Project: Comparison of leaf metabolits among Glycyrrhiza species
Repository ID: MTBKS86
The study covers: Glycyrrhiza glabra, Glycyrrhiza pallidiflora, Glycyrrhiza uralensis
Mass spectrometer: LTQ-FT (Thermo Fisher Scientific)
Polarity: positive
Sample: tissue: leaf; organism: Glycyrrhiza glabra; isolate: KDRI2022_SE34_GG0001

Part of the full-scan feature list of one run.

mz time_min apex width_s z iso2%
652.230 6.27 7.8e4 11 1 -
353.108 6.27 4.4e4 8 - -
491.184 6.27 3.6e4 6 - -
541.160 6.27 3.6e4 11 - -
527.140 6.27 3.6e4 8 1 -
1026.373 6.27 3.5e4 14 - -
522.185 6.27 2.7e4 16 - -
638.251 6.27 2.7e4 8 - -
543.113 6.27 2.6e4 8 - -
1023.348 6.30 8.8e4 10 - -
864.321 6.30 5.1e4 6 - -
869.277 6.30 3.9e4 8 - -
519.160 6.34 1.4e5 8 1 -
431.162 6.34 6.2e4 8 - -
488.198 6.34 4.1e4 8 - -
259.590 6.34 2.8e4 7 - -
1044.384 6.37 1.1e5 16 1 -
723.196 6.37 3.8e4 20 1 -
667.230 6.37 3.5e4 8 - -
446.187 6.37 3.1e4 10 - -
388.182 6.37 2.6e4 10 - -
523.187 6.37 2.6e4 10 - -
381.080 6.41 1.4e5 22 1 6
476.198 6.41 1.3e5 9 1 -
360.141 6.41 1.1e5 20 1 -
685.241 6.41 7.0e4 12 1 -
360.147 6.41 6.5e4 20 - -
343.124 6.41 6.3e4 12 - -
325.106 6.41 6.3e4 10 1 -
649.219 6.41 5.5e4 8 - -
365.096 6.41 4.9e4 30 - -
702.234 6.41 4.6e4 20 1 -
684.256 6.41 4.6e4 9 - -
505.177 6.41 4.3e4 12 - -
1027.356 6.41 3.7e4 9 1 -
381.070 6.41 3.3e4 22 - -
325.110 6.41 3.1e4 9 - -
264.067 6.43 6.9e4 5 - -
235.180 6.46 3.2e4 8 1 -
707.210 6.46 2.8e4 23 - -
458.173 6.49 5.6e4 8 - -
800.305 6.49 2.8e4 8 - -
376.038 6.52 9.2e4 41 1 -
379.135 6.52 8.4e4 8 - -
702.254 6.52 4.2e4 22 - -
1049.339 6.52 4.1e4 20 1 -
458.182 6.52 3.6e4 10 1 -
309.998 6.52 3.1e4 41 - -
264.067 6.54 8.2e4 12 1 -
606.188 6.54 7.7e4 13 1 -
246.061 6.54 5.6e4 13 - -
708.225 6.54 5.1e4 22 1 -
547.235 6.54 3.6e4 5 - -
286.053 6.54 2.7e4 8 - -
948.305 6.54 2.6e4 12 - -
623.215 6.57 1.4e5 12 1 -
264.069 6.57 6.0e4 15 1 -
965.331 6.57 4.4e4 12 1 -
707.189 6.57 3.8e4 23 - -
527.136 6.57 3.7e4 10 - -
644.144 6.57 3.7e4 12 - -
549.118 6.60 4.9e4 10 - -
970.287 6.60 3.0e4 10 - -
445.193 6.60 3.0e4 7 - -
628.144 6.60 2.9e4 10 - -
502.153 6.63 3.3e4 7 - -
275.103 6.66 1.4e5 7 - -
746.329 6.66 5.6e4 13 1 -
275.097 6.66 4.9e4 7 - -
275.100 6.66 2.9e4 7 - -
263.016 6.69 3.0e4 5 - -
255.098 6.75 6.6e4 8 - -
568.208 6.75 3.4e4 8 - -
573.164 6.75 3.1e4 10 - -
455.101 6.79 1.3e5 12 1 17
376.038 6.79 9.8e4 8 - -
468.087 6.79 4.2e4 8 2 -
589.159 6.79 4.1e4 12 - -
471.081 6.79 3.7e4 14 - -
356.061 6.79 3.6e4 10 - -
247.038 6.79 3.2e4 19 - -
288.069 6.79 3.2e4 21 - -
242.083 6.79 3.1e4 16 - -
242.087 6.82 1.1e5 16 1 -
247.043 6.82 9.8e4 19 1 -
441.121 6.82 4.2e4 8 - -
461.098 6.82 3.6e4 8 - -
349.070 6.82 2.8e4 6 - -
380.032 6.82 2.7e4 46 - -
471.090 6.82 2.7e4 14 - -
522.203 6.82 2.7e4 12 - -
247.041 6.82 2.6e4 19 - -
457.117 6.85 1.1e5 9 - -
740.247 6.85 5.4e4 9 1 -
263.017 6.85 4.7e4 19 - -
527.158 6.85 4.1e4 10 - -
622.219 6.85 3.8e4 9 - -
233.059 6.85 3.3e4 6 - -
316.160 6.85 2.8e4 6 - -
473.082 6.85 2.8e4 8 - -
